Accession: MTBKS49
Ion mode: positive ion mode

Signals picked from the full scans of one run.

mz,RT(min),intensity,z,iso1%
329.205,14.16,2.5e1,-,-
381.234,14.17,5.6e1,-,-
607.285,14.17,5.4e1,-,-
382.242,14.17,5.1e1,-,-
186.978,14.17,4.4e1,-,-
315.191,14.17,4.2e1,-,-
233.153,14.17,3.6e1,-,-
181.117,14.17,3.3e1,-,-
648.397,14.17,3.0e1,-,-
583.400,14.17,2.9e1,-,-
632.402,14.18,6.1e1,-,-
574.389,14.18,5.8e1,1,42
365.244,14.18,5.0e1,-,-
291.191,14.18,4.8e1,-,-
337.145,14.18,4.4e1,-,-
328.260,14.18,3.8e1,-,-
415.243,14.18,3.0e1,-,-
318.206,14.18,2.7e1,-,-
369.233,14.18,2.7e1,-,-
613.378,14.18,2.5e1,-,-
581.392,14.19,1.0e2,-,-
598.391,14.19,7.1e1,-,-
140.991,14.19,5.8e1,-,-
655.383,14.19,4.8e1,-,-
315.187,14.19,4.2e1,-,-
409.265,14.19,3.5e1,-,-
284.909,14.19,2.8e1,-,-
429.255,14.19,2.5e1,-,-
115.963,14.20,9.3e1,-,-
139.987,14.20,4.7e1,-,-
299.198,14.20,4.3e1,-,-
651.417,14.20,2.9e1,-,-
435.279,14.20,2.9e1,-,-
736.486,14.21,4.0e1,-,-
732.557,14.21,3.4e1,-,-
587.407,14.21,2.9e1,-,-
582.393,14.21,4.4e1,-,-
425.256,14.21,2.6e1,-,-
661.408,14.21,2.5e1,-,-
649.404,14.22,6.9e1,-,-
